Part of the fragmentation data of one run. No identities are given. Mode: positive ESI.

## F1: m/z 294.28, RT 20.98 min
[294.38, 5]
[294.34, 46]
[294.31, 8]
[221.33, 100]
[202.08, 14]
[201.99, 55]
[201.97, 3]
[201.91, 16]
[196.78, 3]
[196.70, 8]
[196.67, 5]
[196.62, 31]
[196.60, 7]
[196.57, 9]
[196.54, 9]
[183.51, 4]
[87.41, 3]
[87.39, 6]
[84.91, 3]
[83.00, 5]
[73.58, 14]
[73.58, 5]

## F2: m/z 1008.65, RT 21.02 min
[998.44, 7]
[962.58, 6]
[857.94, 15]
[809.49, 9]
[786.47, 16]
[785.83, 6]
[750.06, 7]
[685.45, 24]
[683.42, 6]
[617.26, 7]
[562.28, 9]
[561.87, 10]
[561.12, 8]
[560.34, 9]
[559.96, 6]
[498.61, 6]
[363.85, 7]
[359.71, 7]
[359.11, 7]
[331.99, 39]
[294.43, 7]
[294.34, 100]

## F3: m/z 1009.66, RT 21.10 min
[998.43, 6]
[984.31, 6]
[946.93, 5]
[932.75, 5]
[913.17, 6]
[878.54, 7]
[857.85, 11]
[786.45, 15]
[686.45, 26]
[685.45, 16]
[561.88, 10]
[561.49, 8]
[561.11, 6]
[480.04, 6]
[359.71, 5]
[359.11, 7]
[353.73, 5]
[331.97, 39]
[312.02, 7]
[294.32, 100]
[284.67, 5]

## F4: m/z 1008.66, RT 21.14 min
[998.39, 9]
[876.09, 6]
[857.88, 10]
[809.35, 8]
[786.45, 16]
[756.01, 5]
[686.45, 34]
[685.45, 12]
[562.26, 7]
[561.87, 12]
[560.33, 6]
[363.84, 8]
[359.89, 6]
[359.69, 7]
[359.50, 9]
[331.98, 39]
[322.61, 6]
[312.02, 10]
[294.38, 8]
[294.35, 7]
[294.32, 100]
[294.25, 7]

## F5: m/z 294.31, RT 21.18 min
[294.33, 49]
[294.12, 3]
[221.37, 3]
[221.32, 100]
[202.08, 14]
[201.99, 58]
[201.91, 15]
[196.69, 8]
[196.66, 6]
[196.62, 32]
[196.57, 7]
[196.53, 10]
[165.11, 3]
[144.01, 3]
[102.57, 3]
[87.38, 7]
[87.37, 3]
[87.36, 3]
[83.00, 5]
[80.24, 3]
[73.58, 19]
[70.18, 3]

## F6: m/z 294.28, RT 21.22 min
[294.32, 47]
[271.91, 3]
[245.05, 2]
[221.32, 100]
[201.99, 56]
[201.91, 17]
[196.70, 11]
[196.62, 32]
[196.54, 12]
[183.30, 3]
[180.68, 3]
[175.05, 2]
[134.04, 2]
[110.90, 2]
[91.01, 2]
[87.39, 5]
[87.36, 4]
[83.00, 6]
[73.58, 15]

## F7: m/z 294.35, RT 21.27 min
[294.34, 50]
[268.21, 3]
[228.31, 3]
[221.39, 3]
[221.36, 3]
[221.35, 3]
[221.31, 100]
[202.08, 16]
[202.00, 55]
[201.91, 16]
[196.70, 10]
[196.67, 5]
[196.62, 34]
[196.57, 7]
[196.54, 10]
[183.51, 3]
[183.44, 4]
[101.38, 3]
[87.41, 3]
[87.39, 6]
[82.99, 6]
[73.58, 18]

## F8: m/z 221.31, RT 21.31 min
[221.32, 100]
[207.99, 3]
[202.08, 16]
[202.00, 56]
[201.91, 15]
[196.73, 3]
[196.69, 11]
[196.66, 7]
[196.61, 32]
[196.56, 7]
[196.53, 10]
[183.52, 3]
[183.45, 4]
[167.17, 3]
[99.79, 3]
[92.92, 3]
[87.38, 7]
[87.36, 5]
[83.00, 5]
[73.58, 12]
[73.58, 6]
[72.77, 2]

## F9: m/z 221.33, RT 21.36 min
[221.32, 100]
[202.08, 17]
[202.00, 57]
[201.91, 15]
[196.69, 11]
[196.66, 5]
[196.61, 33]
[196.57, 7]
[196.53, 10]
[183.52, 3]
[182.87, 3]
[116.17, 2]
[99.90, 3]
[93.39, 2]
[89.91, 3]
[89.64, 3]
[87.41, 3]
[87.38, 7]
[87.36, 4]
[83.00, 6]
[73.58, 15]
[73.58, 4]

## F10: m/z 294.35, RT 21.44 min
[294.33, 33]
[262.02, 2]
[221.33, 100]
[214.84, 3]
[206.33, 3]
[202.35, 4]
[202.00, 56]
[201.91, 13]
[196.69, 8]
[196.61, 33]
[196.53, 10]
[187.95, 2]
[168.88, 2]
[138.00, 2]
[98.91, 2]
[89.90, 3]
[89.13, 2]
[87.38, 8]
[83.00, 6]
[76.09, 2]
[73.59, 13]

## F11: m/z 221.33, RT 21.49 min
[221.33, 100]
[202.00, 59]
[196.69, 9]
[196.61, 34]
[196.53, 10]
[183.51, 4]
[87.38, 9]
[83.00, 6]
[73.58, 16]
[72.00, 2]
[56.04, 2]
[51.06, 3]

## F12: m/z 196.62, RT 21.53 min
[196.70, 31]
[196.62, 100]
[196.54, 35]
[177.21, 7]
[175.07, 8]
[173.19, 8]
[154.86, 7]
[89.90, 12]
[87.39, 18]
[84.90, 8]
[82.99, 20]
[80.19, 9]
[75.11, 8]
[73.59, 15]
[73.58, 43]
[55.33, 55]

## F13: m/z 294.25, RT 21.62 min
[294.33, 42]
[221.34, 100]
[202.00, 58]
[201.91, 14]
[196.69, 10]
[196.61, 33]
[196.53, 11]
[184.50, 3]
[147.68, 3]
[140.46, 4]
[139.15, 2]
[115.84, 3]
[87.38, 7]
[83.00, 6]
[73.58, 15]
[73.57, 3]

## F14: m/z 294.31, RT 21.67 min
[294.37, 4]
[294.31, 45]
[221.34, 100]
[219.08, 2]
[202.08, 16]
[202.00, 57]
[201.91, 15]
[196.69, 11]
[196.66, 4]
[196.61, 33]
[196.57, 8]
[196.53, 8]
[196.52, 2]
[183.49, 4]
[175.04, 3]
[140.46, 3]
[139.89, 2]
[87.41, 3]
[87.38, 7]
[83.00, 7]
[73.57, 3]
[72.65, 2]

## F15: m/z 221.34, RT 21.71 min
[221.34, 100]
[201.99, 56]
[196.70, 11]
[196.61, 32]
[196.53, 9]
[183.96, 2]
[148.65, 3]
[122.88, 2]
[108.16, 3]
[102.08, 2]
[87.38, 8]
[83.00, 5]
[73.58, 11]
[62.93, 2]

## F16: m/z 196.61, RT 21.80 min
[196.70, 31]
[196.66, 16]
[196.62, 100]
[196.57, 25]
[196.54, 29]
[196.52, 10]
[196.49, 10]
[142.87, 7]
[140.45, 10]
[122.06, 7]
[121.02, 6]
[99.04, 7]
[87.41, 12]
[87.39, 19]
[87.36, 12]
[83.00, 20]
[79.11, 7]
[73.58, 20]
[73.58, 44]
[73.57, 9]
[55.34, 49]
[53.19, 9]

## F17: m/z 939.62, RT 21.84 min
[879.55, 8]
[857.92, 14]
[786.45, 17]
[732.41, 9]
[684.40, 9]
[683.38, 32]
[631.72, 6]
[561.79, 15]
[561.40, 9]
[561.03, 13]
[559.89, 11]
[363.85, 10]
[360.82, 6]
[359.65, 10]
[359.45, 11]
[358.46, 6]
[358.27, 7]
[332.01, 47]
[312.02, 15]
[294.32, 100]
[273.04, 6]

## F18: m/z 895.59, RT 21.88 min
[876.93, 6]
[858.25, 7]
[857.76, 8]
[857.65, 9]
[809.33, 7]
[786.47, 17]
[640.35, 8]
[639.35, 29]
[561.78, 14]
[561.01, 8]
[560.25, 7]
[559.87, 10]
[457.26, 6]
[363.85, 8]
[359.65, 7]
[359.44, 8]
[358.46, 7]
[332.01, 39]
[299.53, 6]
[294.36, 13]
[294.32, 100]
[294.28, 13]

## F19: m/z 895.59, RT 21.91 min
[876.67, 6]
[857.82, 7]
[853.87, 5]
[786.44, 18]
[668.19, 5]
[659.19, 5]
[640.35, 12]
[639.35, 42]
[562.17, 7]
[561.78, 11]
[561.01, 6]
[559.84, 7]
[507.35, 5]
[359.64, 8]
[359.44, 6]
[335.54, 5]
[332.00, 36]
[312.02, 6]
[294.42, 8]
[294.34, 18]
[294.30, 100]
[294.25, 14]

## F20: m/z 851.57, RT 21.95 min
[809.49, 3]
[808.66, 3]
[804.02, 3]
[797.26, 3]
[786.44, 9]
[671.59, 3]
[657.56, 3]
[596.33, 4]
[595.33, 29]
[562.18, 4]
[561.79, 5]
[561.41, 3]
[483.32, 3]
[453.49, 3]
[363.84, 3]
[359.45, 3]
[332.00, 20]
[312.02, 4]
[294.34, 50]
[294.26, 5]
[221.34, 100]
[221.32, 6]

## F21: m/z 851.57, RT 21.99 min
[832.88, 3]
[786.44, 7]
[780.05, 3]
[596.34, 8]
[595.33, 33]
[582.50, 3]
[561.80, 5]
[560.27, 4]
[559.87, 4]
[551.30, 4]
[476.08, 3]
[396.73, 3]
[359.46, 3]
[336.73, 3]
[331.99, 19]
[312.02, 3]
[294.34, 47]
[242.04, 2]
[238.73, 3]
[221.33, 100]
[221.30, 4]
[221.09, 3]

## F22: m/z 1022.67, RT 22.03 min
[998.24, 6]
[979.69, 5]
[909.59, 18]
[891.58, 12]
[863.58, 7]
[857.89, 9]
[809.43, 6]
[786.44, 9]
[685.45, 100]
[681.48, 6]
[667.44, 15]
[663.46, 6]
[582.41, 7]
[562.16, 6]
[561.77, 7]
[559.84, 7]
[554.36, 9]
[441.27, 6]
[359.63, 6]
[359.44, 5]
[331.99, 23]
[294.33, 62]

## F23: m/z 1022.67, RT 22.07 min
[986.66, 5]
[909.59, 17]
[891.58, 15]
[873.56, 6]
[863.58, 8]
[857.94, 5]
[809.40, 5]
[794.56, 7]
[786.44, 9]
[778.49, 5]
[685.45, 100]
[681.47, 8]
[667.44, 18]
[582.40, 12]
[561.77, 6]
[560.23, 5]
[554.35, 8]
[536.34, 5]
[441.27, 11]
[332.00, 20]
[294.34, 48]
[294.28, 6]

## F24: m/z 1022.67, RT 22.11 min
[998.26, 7]
[995.52, 6]
[987.67, 6]
[979.71, 8]
[910.60, 16]
[892.58, 12]
[857.72, 8]
[786.44, 14]
[686.45, 64]
[685.45, 38]
[668.44, 8]
[561.79, 15]
[560.25, 6]
[555.35, 5]
[533.48, 5]
[512.69, 5]
[422.54, 5]
[363.84, 8]
[332.00, 37]
[312.02, 8]
[294.31, 100]
[286.35, 5]

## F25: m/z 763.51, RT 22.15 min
[763.52, 5]
[562.18, 4]
[561.79, 7]
[561.40, 3]
[561.03, 4]
[560.24, 3]
[559.86, 4]
[508.28, 6]
[507.28, 38]
[463.25, 7]
[391.72, 3]
[359.06, 4]
[331.99, 17]
[331.37, 3]
[312.02, 4]
[294.33, 47]
[294.30, 7]
[260.37, 3]
[221.35, 100]
[202.08, 14]
[201.99, 55]
[201.91, 14]

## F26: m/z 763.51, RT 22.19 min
[763.51, 5]
[750.07, 3]
[562.17, 4]
[561.79, 6]
[561.02, 5]
[559.86, 4]
[508.28, 7]
[507.28, 36]
[487.96, 3]
[463.25, 3]
[359.65, 5]
[359.45, 3]
[359.05, 4]
[331.98, 20]
[312.02, 3]
[294.34, 49]
[294.28, 6]
[293.35, 3]
[221.34, 100]
[202.08, 15]
[202.00, 56]
[201.91, 16]

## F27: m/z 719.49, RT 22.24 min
[719.49, 11]
[561.79, 6]
[559.87, 4]
[464.25, 6]
[463.25, 35]
[359.65, 5]
[359.45, 4]
[331.99, 18]
[312.02, 4]
[294.35, 47]
[221.36, 8]
[221.34, 100]
[202.08, 16]
[201.99, 55]
[201.91, 16]
[196.70, 9]
[196.66, 4]
[196.65, 5]
[196.62, 30]
[196.57, 7]
[196.54, 9]
[196.52, 5]

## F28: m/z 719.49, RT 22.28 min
[719.49, 8]
[562.19, 4]
[561.79, 6]
[561.02, 4]
[560.26, 4]
[559.87, 4]
[464.25, 6]
[463.25, 32]
[359.65, 3]
[331.99, 18]
[294.30, 42]
[294.26, 5]
[221.35, 100]
[202.08, 15]
[201.99, 54]
[201.91, 15]
[196.71, 4]
[196.69, 10]
[196.66, 6]
[196.61, 33]
[196.57, 8]
[196.53, 10]

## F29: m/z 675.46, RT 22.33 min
[675.47, 4]
[561.79, 6]
[560.25, 4]
[559.86, 4]
[419.22, 22]
[375.20, 4]
[363.86, 4]
[332.00, 19]
[294.36, 8]
[294.31, 48]
[294.26, 5]
[294.24, 4]
[221.38, 4]
[221.34, 100]
[202.08, 16]
[202.00, 58]
[201.91, 16]
[196.69, 10]
[196.66, 4]
[196.61, 31]
[196.56, 6]
[196.53, 11]

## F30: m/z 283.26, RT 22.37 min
[283.26, 6]
[240.19, 3]
[221.33, 100]
[221.23, 3]
[202.08, 17]
[201.99, 58]
[201.91, 15]
[198.91, 3]
[196.71, 4]
[196.69, 9]
[196.66, 5]
[196.63, 4]
[196.61, 33]
[196.56, 7]
[196.53, 11]
[183.48, 4]
[114.44, 3]
[87.41, 4]
[87.38, 6]
[83.00, 6]
[73.58, 17]
[69.27, 3]

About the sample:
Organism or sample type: Actinomycetes
Dataset: T ISH SEVEN STRAIN MODELLING
MassIVE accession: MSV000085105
